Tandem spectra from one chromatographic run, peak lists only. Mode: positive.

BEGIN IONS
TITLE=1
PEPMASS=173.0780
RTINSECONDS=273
98.988 9
132.001 23
143.994 10
148.003 9
149.937 12
150.015 49
151.992 13
155.105 8
161.054 10
173.077 100
END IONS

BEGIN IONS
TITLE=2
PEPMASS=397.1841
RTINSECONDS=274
85.027 7
95.086 10
148.957 9
151.061 8
169.126 7
177.138 10
178.981 7
215.117 9
395.240 8
397.183 100
END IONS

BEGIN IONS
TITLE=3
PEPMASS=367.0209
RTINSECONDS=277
132.973 8
186.012 8
286.215 9
287.061 44
287.092 8
296.004 8
317.200 8
365.190 8
365.257 7
367.020 100
END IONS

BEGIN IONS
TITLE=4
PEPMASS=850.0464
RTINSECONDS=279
175.988 9
245.932 6
299.924 6
331.086 7
367.019 7
675.974 9
696.008 6
808.001 100
809.000 16
850.043 33
END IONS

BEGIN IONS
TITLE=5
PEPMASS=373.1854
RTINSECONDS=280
137.058 4
149.097 3
191.141 3
272.218 3
303.025 3
313.132 3
317.233 4
339.043 4
355.140 5
373.184 100
END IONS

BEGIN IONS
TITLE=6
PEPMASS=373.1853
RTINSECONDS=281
155.059 9
211.064 10
211.111 9
289.085 12
293.051 10
335.192 10
347.151 11
355.123 13
371.130 12
373.181 100
END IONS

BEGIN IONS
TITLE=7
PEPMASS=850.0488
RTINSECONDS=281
319.934 7
367.027 7
507.102 9
543.961 8
655.968 8
675.973 8
693.998 6
807.998 100
809.000 12
850.044 43
END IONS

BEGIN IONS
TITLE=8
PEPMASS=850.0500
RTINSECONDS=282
201.122 6
289.844 6
321.290 8
339.940 6
366.997 6
543.969 12
693.992 10
807.998 100
808.999 27
850.048 69
END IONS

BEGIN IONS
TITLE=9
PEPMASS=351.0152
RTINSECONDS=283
147.073 10
227.146 8
243.074 9
271.061 100
272.065 29
313.184 9
331.163 7
332.199 8
349.200 8
351.017 78
END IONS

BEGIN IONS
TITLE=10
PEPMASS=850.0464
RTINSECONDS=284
245.937 5
319.936 6
367.027 6
543.015 5
583.990 7
675.980 6
807.926 7
807.997 100
809.004 19
850.041 20
END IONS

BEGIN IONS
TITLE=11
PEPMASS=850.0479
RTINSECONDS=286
243.940 7
287.063 5
319.928 9
333.060 9
532.095 5
543.964 8
627.993 8
807.995 100
809.008 17
850.036 26
END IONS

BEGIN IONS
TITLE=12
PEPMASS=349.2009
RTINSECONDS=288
197.173 13
216.896 15
236.164 18
267.178 24
271.063 100
313.173 16
319.276 16
330.148 13
331.200 14
349.196 82
END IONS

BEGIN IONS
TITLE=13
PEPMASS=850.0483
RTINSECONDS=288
120.080 5
162.963 5
467.961 6
543.963 7
655.974 13
676.000 6
676.976 6
807.998 100
809.004 19
850.049 28
END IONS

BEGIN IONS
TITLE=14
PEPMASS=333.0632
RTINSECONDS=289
137.098 5
149.057 17
158.150 7
232.925 5
245.040 7
259.060 5
282.090 7
291.067 5
331.215 13
333.062 100
END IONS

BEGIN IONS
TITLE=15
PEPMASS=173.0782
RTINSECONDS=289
76.039 10
120.991 8
125.986 9
132.001 20
137.064 10
149.012 7
150.013 100
155.111 6
170.012 9
173.076 90
END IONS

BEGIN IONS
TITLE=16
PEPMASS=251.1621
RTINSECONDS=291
127.041 8
140.119 11
163.012 4
201.094 7
216.969 9
217.118 7
233.068 9
233.153 4
246.045 6
251.164 100
END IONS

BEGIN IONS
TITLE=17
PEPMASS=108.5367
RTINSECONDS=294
78.000 43
86.006 100
87.001 59
90.945 22
96.012 69
100.025 37
END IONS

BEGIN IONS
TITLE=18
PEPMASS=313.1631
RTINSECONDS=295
120.086 11
149.050 16
199.047 11
295.155 11
298.102 10
307.107 12
311.074 19
311.147 12
311.254 38
313.162 100
END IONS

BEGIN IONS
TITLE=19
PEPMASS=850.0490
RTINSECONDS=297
200.065 6
298.212 5
299.927 5
451.932 5
615.368 5
675.982 5
808.000 100
808.993 23
847.055 4
850.047 40
END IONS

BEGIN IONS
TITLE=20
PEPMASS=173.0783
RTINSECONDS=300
84.959 6
95.049 10
110.104 7
128.982 11
131.998 10
148.049 11
149.942 9
150.014 88
154.135 6
173.076 100
END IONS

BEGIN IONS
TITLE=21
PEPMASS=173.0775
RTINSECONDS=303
80.990 9
119.090 9
122.019 19
132.004 13
140.062 12
150.015 100
156.007 10
160.078 14
167.948 12
173.080 48
END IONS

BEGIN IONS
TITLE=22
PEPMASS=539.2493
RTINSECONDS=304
121.064 22
299.195 10
309.191 17
345.214 24
347.215 10
363.215 21
375.900 11
498.490 19
507.495 41
539.251 100
END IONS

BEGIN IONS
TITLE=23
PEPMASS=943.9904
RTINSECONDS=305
452.015 9
457.506 8
459.838 8
502.081 10
647.238 8
672.906 8
775.069 8
820.621 9
844.114 8
943.993 100
END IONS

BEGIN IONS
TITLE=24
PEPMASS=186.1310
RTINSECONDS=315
84.962 15
125.984 19
145.103 21
161.972 15
163.114 100
164.114 22
179.979 15
181.123 52
181.949 44
186.132 99
END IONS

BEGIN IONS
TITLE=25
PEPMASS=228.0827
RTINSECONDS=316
98.976 50
135.081 64
177.005 22
179.046 24
181.087 100
182.088 28
200.052 54
201.053 24
209.055 27
228.084 23
END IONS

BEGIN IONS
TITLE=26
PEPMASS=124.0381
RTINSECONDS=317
99.946 9
121.033 10
124.037 100
END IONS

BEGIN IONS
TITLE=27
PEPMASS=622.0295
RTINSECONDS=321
187.984 8
212.908 7
329.773 11
359.066 7
393.966 11
419.984 7
423.047 11
526.045 7
558.024 8
622.032 100
END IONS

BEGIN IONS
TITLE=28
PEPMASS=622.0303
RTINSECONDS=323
232.118 9
286.936 9
288.928 11
329.955 11
352.945 9
455.989 11
486.127 13
540.008 14
597.171 9
622.027 100
END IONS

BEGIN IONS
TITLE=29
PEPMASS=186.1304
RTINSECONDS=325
75.025 16
127.095 24
145.099 13
145.932 17
157.068 16
162.974 12
163.002 16
163.112 88
181.126 48
186.132 100
END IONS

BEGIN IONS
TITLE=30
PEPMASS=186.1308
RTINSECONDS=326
75.020 8
77.008 15
145.105 33
162.001 8
163.003 16
163.117 100
165.121 13
181.020 10
181.128 46
186.132 99
END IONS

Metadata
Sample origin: Mus musculus
MS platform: Bruker impact HD (Q-TOF)
Preparation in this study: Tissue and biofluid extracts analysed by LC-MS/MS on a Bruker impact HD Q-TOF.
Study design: Metabolomics of maternal and fetal tissues and biofluids in a mouse maternal immune stimulation (MIA) model at embryonic day 17.5. Dams were injected with saline or poly(I:C), and many organs were sampled to study the fetomaternal metabolome and the microbiome's role.
Run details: treatment: poly(I:C) (maternal immune stimulation); time: embryonic day 17.5; material: urine
Data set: Maternal and fetal metabolites during MIA (mouse) E17.5
Tags: Microbiome, pregnancy, fetomaternal
